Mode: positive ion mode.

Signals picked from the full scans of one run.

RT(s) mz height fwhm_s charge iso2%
391 214.917 1.1e6 1 - -
391 84.958 9.2e5 1 - -
391 195.971 7.1e4 2 - -
391 279.092 5.7e4 1 1 -
391 304.299 4.2e4 4 1 -
392 510.354 4.3e4 6 1 4
393 383.206 2.4e5 3 1 2
393 342.336 4.4e4 3 1 -
394 125.985 1.1e5 30 1 -
396 466.327 8.0e4 4 1 -
396 358.367 5.4e4 3 1 4
397 464.315 1.4e6 4 1 -
397 459.219 6.5e4 4 1 9
397 464.532 6.1e4 4 1 -
397 502.261 4.6e4 3 1 9
397 486.297 8.0e4 4 1 -
397 251.636 6.2e4 4 2 -
398 508.378 2.0e5 3 1 -
398 368.352 1.5e5 3 1 4
398 548.374 1.1e5 3 1 4
399 468.310 1.3e5 3 1 2
400 532.351 3.8e4 2 - -
400 510.358 4.4e5 3 1 2
400 274.656 4.8e4 3 2 -
402 350.325 4.5e4 4 1 -
402 305.269 4.1e4 3 1 -
402 327.252 4.8e5 4 1 1
402 283.227 2.0e5 4 - -
402 371.272 4.1e4 5 1 3
404 452.313 8.2e4 5 1 -
410 428.373 8.3e5 3 1 3
410 428.584 3.9e4 3 1 -
411 452.313 4.5e5 3 1 4
413 482.326 2.1e5 3 1 2
413 341.307 1.4e5 3 1 -
413 454.390 9.1e4 3 1 4
414 524.372 3.3e5 3 1 3
414 546.353 6.3e4 3 1 -
414 281.666 3.7e4 3 2 -
420 425.215 1.8e5 3 1 -
420 725.554 7.3e4 3 1 14
421 214.917 1.0e6 1 - -
421 84.958 8.9e5 1 - -
421 279.092 5.4e4 2 1 -
421 504.307 6.2e5 4 1 -
421 464.315 3.9e5 4 1 -
421 341.307 2.8e5 4 1 -
421 482.546 2.2e5 4 1 -
421 260.641 2.0e5 4 2 -
421 520.276 1.2e5 4 1 -
421 501.298 8.4e4 3 2 -
421 482.724 8.3e4 3 - -
421 477.228 7.6e4 4 - -
421 482.834 6.1e4 3 - -
422 482.326 3.8e6 4 1 3
422 546.353 2.3e6 4 1 3
422 522.322 1.2e5 3 2 -
423 524.375 4.8e6 4 1 5
423 524.607 3.9e5 3 1 -
423 524.787 1.4e5 3 1 -
423 562.328 1.3e5 4 1 7
423 524.902 1.0e5 3 - -
423 546.593 1.0e5 4 1 -
423 525.906 5.7e4 3 - -
423 506.359 4.9e4 4 1 6
423 281.666 3.2e5 4 - -
423 487.282 8.7e4 4 - -
423 543.346 6.2e4 3 2 -
424 608.324 6.4e4 4 1 5
424 104.107 1.1e5 6 1 -
428 508.341 1.5e5 3 1 3
429 550.388 2.5e5 3 1 3
429 572.368 4.6e4 6 1 -
432 341.178 1.2e5 3 1 -
432 303.231 6.9e5 3 1 2
432 725.554 1.4e5 7 - -
432 285.221 4.6e4 4 1 -
433 252.643 1.6e5 4 2 -
433 485.305 1.1e5 3 2 -
433 504.280 1.1e5 4 1 -
433 445.269 5.7e4 4 1 8
433 466.334 5.2e6 5 1 12
433 488.312 1.0e6 4 1 5
433 466.549 5.7e5 3 1 -
433 466.721 2.0e5 4 - -
433 466.828 1.4e5 4 - -
433 294.315 1.4e5 4 1 -
433 467.829 8.2e4 3 - -
433 461.234 7.3e4 4 1 -
433 448.318 3.8e4 3 - -
433 488.534 3.8e4 3 - -
434 456.404 2.3e5 3 1 3
434 510.391 2.7e5 3 1 3
434 508.378 1.8e5 3 1 -
434 530.358 5.4e4 3 1 -
435 532.378 1.4e5 4 1 -
436 526.314 1.6e5 9 1 3
439 492.345 2.8e5 4 1 5
445 492.345 1.4e5 4 - -
447 329.250 1.6e6 3 1 1
